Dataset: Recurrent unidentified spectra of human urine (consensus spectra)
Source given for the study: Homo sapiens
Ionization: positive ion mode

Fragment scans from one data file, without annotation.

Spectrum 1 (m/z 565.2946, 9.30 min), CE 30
peaks = [(53.919,5),(72.070,3),(78.906,5),(127.982,4),(134.940,3),(218.154,6),(232.986,6),(236.165,100),(288.018,11),(289.021,9),(306.028,8),(307.032,6),(316.013,7),(317.017,8),(330.138,28),(334.024,5),(335.026,8),(336.933,5),(384.803,6),(389.019,10),(399.068,6),(407.030,7),(471.714,5),(504.006,5),(506.359,5),(509.822,6),(533.827,6)]

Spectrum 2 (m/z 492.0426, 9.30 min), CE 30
peaks = [(61.040,6),(70.061,2),(79.093,3),(88.043,3),(147.044,6),(179.839,3),(220.869,3),(223.039,7),(227.010,4),(241.050,7),(244.980,14),(251.096,2),(262.991,22),(263.005,5),(274.042,8),(280.013,5),(281.017,7),(287.001,69),(295.089,3),(298.024,8),(299.027,11),(305.012,100),(323.022,23),(383.238,4),(422.957,4),(457.788,3)]

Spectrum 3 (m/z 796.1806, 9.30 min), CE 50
peaks = [(56.964,10),(97.990,11),(116.001,24),(124.006,3),(134.012,15),(141.033,2),(142.017,30),(159.043,3),(160.027,27),(185.023,4),(188.037,14),(191.037,4),(192.032,31),(203.033,5),(206.048,21),(210.043,3),(218.048,19),(224.059,4),(230.048,3),(232.064,3),(236.059,3),(242.048,4),(259.075,100),(260.059,14),(260.078,6),(275.069,2),(277.085,18),(278.069,4)]

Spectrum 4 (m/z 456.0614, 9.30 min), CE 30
peaks = [(171.991,2),(226.986,27),(232.040,3),(233.023,2),(234.020,18),(246.044,4),(249.007,3),(250.986,14),(263.994,3),(268.997,3),(273.031,5),(274.039,100),(275.045,14),(284.012,4),(293.021,3),(293.057,28),(319.037,6),(336.031,3),(341.033,2),(354.042,75),(355.045,9),(371.044,4)]

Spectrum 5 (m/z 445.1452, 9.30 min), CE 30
peaks = [(61.040,32),(93.967,3),(115.931,2),(135.915,4),(144.035,3),(147.044,7),(149.060,43),(154.810,2),(177.055,33),(191.070,33),(196.925,3),(209.081,100),(227.091,5),(230.039,4),(232.985,12),(234.981,8),(238.021,4),(257.069,8),(269.102,6),(269.136,74),(269.186,4),(283.013,4),(355.034,4),(363.741,4),(374.848,5),(439.844,11),(442.654,4)]

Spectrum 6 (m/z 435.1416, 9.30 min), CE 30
peaks = [(67.004,4),(70.065,5),(89.060,4),(122.027,6),(149.023,8),(155.071,4),(155.094,2),(175.022,100),(223.097,4),(224.101,7),(244.980,7),(247.029,5),(247.043,10),(258.185,15),(259.058,5),(259.145,9),(259.189,38),(262.991,11),(265.039,20),(270.283,3),(283.049,10),(309.341,3),(351.158,4),(354.129,3),(372.694,3)]

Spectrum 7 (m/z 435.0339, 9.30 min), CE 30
peaks = [(89.060,3),(155.070,3),(162.055,3),(217.975,3),(235.985,100),(236.023,3),(236.993,4),(238.001,3),(246.007,6),(247.984,2),(247.997,2),(250.001,4),(253.996,29),(258.185,6),(259.063,8),(259.095,3),(259.144,3),(260.023,3),(262.990,2),(263.980,2),(265.039,7),(274.001,6),(277.073,5),(277.996,92),(278.034,2),(278.994,3),(283.049,5),(288.017,6),(289.996,24),(292.012,6),(305.991,11),(306.028,7),(313.996,20),(317.991,10),(336.002,2),(344.995,2)]

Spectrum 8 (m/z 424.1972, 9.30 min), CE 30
peaks = [(114.066,4),(151.075,2),(162.055,2),(248.091,6),(248.129,7),(248.165,100),(424.195,7)]

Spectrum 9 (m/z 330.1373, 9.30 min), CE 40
peaks = [(58.065,100),(85.029,3),(168.102,4),(169.106,4)]

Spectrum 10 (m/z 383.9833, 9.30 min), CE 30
peaks = [(84.081,3),(194.974,3),(208.095,4),(219.010,7),(263.000,15),(271.073,2),(281.010,100),(299.021,10),(304.027,3),(360.968,2)]

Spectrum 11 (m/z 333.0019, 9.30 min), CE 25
peaks = [(62.982,2),(157.032,2),(230.029,4),(253.045,100),(269.040,2),(333.002,21)]

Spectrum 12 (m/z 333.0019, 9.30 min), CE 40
peaks = [(62.982,5),(176.066,2),(187.046,3),(207.013,6),(230.029,2),(243.109,3),(253.045,100)]

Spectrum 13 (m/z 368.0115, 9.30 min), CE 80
peaks = [(56.965,100),(57.935,5),(79.054,4),(91.054,6),(116.002,10),(134.012,8),(147.983,3),(148.991,9),(151.007,8),(160.991,10),(165.994,14),(167.002,49),(169.017,9),(173.027,6),(179.002,56),(184.004,19),(185.012,68),(187.007,4),(191.038,9),(192.009,3),(193.017,8),(197.012,70),(201.022,6),(203.023,5),(203.038,7),(204.009,4),(205.017,21),(210.020,7),(211.028,3),(219.033,19),(221.048,7),(222.020,6),(223.028,28),(229.017,5),(237.043,10),(247.028,9)]

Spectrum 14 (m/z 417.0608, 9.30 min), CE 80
peaks = [(56.965,32),(84.081,4),(84.960,20),(98.975,2),(102.970,5),(110.975,3),(126.970,4),(128.986,5),(144.981,15),(146.997,3),(162.992,11),(190.018,4),(200.002,8),(208.028,5),(218.012,52),(235.015,7),(236.023,100),(254.034,15)]

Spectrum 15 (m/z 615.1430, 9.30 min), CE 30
peaks = [(221.989,12),(239.999,67),(241.003,3),(258.010,39),(259.075,28),(260.078,4),(277.085,7),(307.042,100),(308.045,8),(321.075,3),(325.052,39),(326.056,3),(351.032,53),(352.035,5),(369.042,20)]

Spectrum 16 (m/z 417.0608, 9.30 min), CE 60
peaks = [(56.965,4),(84.960,6),(126.970,5),(128.986,3),(144.981,18),(146.997,2),(162.992,14),(200.002,6),(218.012,40),(236.023,100),(246.007,8),(254.034,15),(264.018,3)]

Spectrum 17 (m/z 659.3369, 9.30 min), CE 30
peaks = [(218.154,6),(236.165,100)]

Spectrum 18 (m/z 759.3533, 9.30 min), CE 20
peaks = [(236.165,100)]

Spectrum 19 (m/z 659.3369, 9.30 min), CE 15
peaks = [(236.165,100)]

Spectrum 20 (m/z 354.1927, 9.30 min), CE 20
peaks = [(114.066,1),(137.060,3),(176.082,10),(178.086,4),(179.070,3),(182.117,1),(308.900,2),(354.193,100)]

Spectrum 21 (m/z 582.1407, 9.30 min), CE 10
peaks = [(274.039,40),(275.043,3),(336.040,1),(377.066,11),(480.121,20),(481.124,3),(495.169,2),(538.151,67),(539.155,17),(565.138,4),(582.141,100)]

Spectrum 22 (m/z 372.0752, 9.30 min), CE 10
peaks = [(116.071,1),(154.086,3),(231.098,1),(292.118,2),(372.075,100)]

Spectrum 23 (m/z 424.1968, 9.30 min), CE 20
peaks = [(114.066,3),(248.061,2),(248.091,8),(248.128,7),(248.165,100),(424.196,58)]

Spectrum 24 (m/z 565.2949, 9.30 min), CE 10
peaks = [(236.165,100),(330.137,3),(565.294,77)]

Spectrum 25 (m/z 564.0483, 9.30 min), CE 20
peaks = [(162.055,6),(288.018,9),(306.029,8),(316.014,19),(334.024,38),(376.035,20),(388.017,66),(394.045,76),(406.027,100),(412.056,34),(424.038,19),(455.991,25),(564.050,8)]

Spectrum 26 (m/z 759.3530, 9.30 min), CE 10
peaks = [(236.165,100)]

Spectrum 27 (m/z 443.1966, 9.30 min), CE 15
peaks = [(114.066,12),(232.986,20),(250.180,100),(330.137,57),(443.195,7)]

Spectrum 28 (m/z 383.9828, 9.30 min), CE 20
peaks = [(207.065,7),(208.069,7),(208.096,28),(263.000,8),(281.011,100),(299.022,10),(299.069,5),(304.027,47),(315.064,3),(360.968,47),(378.978,3)]

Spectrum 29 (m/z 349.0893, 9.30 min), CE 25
peaks = [(116.001,1),(142.017,2),(157.017,2),(160.028,1),(175.027,1),(177.043,3),(187.027,2),(188.038,1),(196.958,1),(201.043,4),(203.059,8),(206.049,2),(214.968,2),(219.054,2),(219.974,1),(221.069,7),(233.070,2),(237.984,4),(240.000,7),(247.049,2),(247.085,3),(255.995,4),(258.011,3),(259.075,16),(260.060,2),(260.078,1),(264.000,1),(277.086,3),(282.010,1),(287.080,2),(291.075,15),(292.078,1),(305.091,1),(309.021,5),(327.032,4),(349.089,100)]

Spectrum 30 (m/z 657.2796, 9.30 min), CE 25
peaks = [(84.081,3),(129.102,76),(130.106,3),(138.055,4),(168.066,4),(195.113,11),(204.087,8),(212.139,6),(240.134,4),(258.145,3),(274.093,12),(292.103,2),(311.172,26),(366.140,3),(404.193,3),(412.219,14),(422.204,39),(423.206,6),(435.137,19),(440.214,100),(441.217,15),(657.279,14)]

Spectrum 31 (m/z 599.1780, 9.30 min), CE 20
peaks = [(287.099,5),(309.074,2),(311.050,3),(335.034,9),(335.066,100),(336.069,7),(353.064,3),(418.118,2)]

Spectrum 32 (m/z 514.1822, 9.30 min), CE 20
peaks = [(514.182,100)]

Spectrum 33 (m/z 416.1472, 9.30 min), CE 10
peaks = [(129.065,3),(130.049,16),(247.107,4),(248.091,9),(265.118,100),(266.121,12),(283.104,2),(284.091,9)]

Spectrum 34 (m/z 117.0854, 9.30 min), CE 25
peaks = [(56.965,3),(57.935,10),(58.933,2),(72.937,3),(74.938,2),(75.063,2),(75.936,61),(80.945,2),(89.039,1),(89.090,2),(90.948,2),(91.054,2),(92.948,1),(93.946,56),(107.101,2),(111.957,20),(115.054,4),(117.085,100)]

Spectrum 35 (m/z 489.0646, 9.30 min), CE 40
peaks = [(142.018,19),(147.044,3),(160.028,18),(172.008,3),(190.018,20),(208.028,65),(226.039,13),(231.044,3),(257.060,56),(271.042,4),(275.071,100),(277.050,8),(293.081,10),(295.061,2),(301.050,3),(319.096,2)]

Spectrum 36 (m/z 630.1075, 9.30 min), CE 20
peaks = [(237.961,2),(255.971,3),(274.039,25),(275.046,7),(277.047,3),(293.057,8),(295.990,3),(319.037,2),(320.998,3),(321.018,4),(322.005,52),(323.014,66),(360.100,6),(365.010,2),(365.995,9),(367.004,74),(368.007,4),(383.022,5),(384.005,8),(385.014,8),(404.090,3),(425.033,4),(457.075,5),(483.055,5),(484.037,4),(501.065,100),(502.068,14),(528.088,6)]

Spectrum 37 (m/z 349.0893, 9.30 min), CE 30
peaks = [(116.002,13),(119.001,8),(133.017,14),(142.017,10),(143.001,8),(157.017,17),(159.033,13),(160.028,7),(175.027,10),(177.043,57),(187.027,14),(188.038,10),(189.043,10),(196.958,16),(201.043,21),(203.059,78),(206.049,13),(214.968,24),(218.049,10),(219.053,10),(221.069,63),(233.069,25),(237.984,16),(240.000,50),(247.048,12),(247.085,32),(255.995,17),(258.010,26),(259.075,61),(260.059,11),(277.086,11),(291.075,100),(292.078,8),(309.022,13),(327.032,11),(349.088,84)]

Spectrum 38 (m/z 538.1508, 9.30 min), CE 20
peaks = [(274.039,100),(275.044,11),(293.058,5),(377.066,3),(436.132,5),(480.121,6)]

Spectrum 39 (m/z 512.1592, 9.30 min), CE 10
peaks = [(182.118,1),(512.159,100)]

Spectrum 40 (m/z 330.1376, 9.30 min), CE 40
peaks = [(58.065,100)]
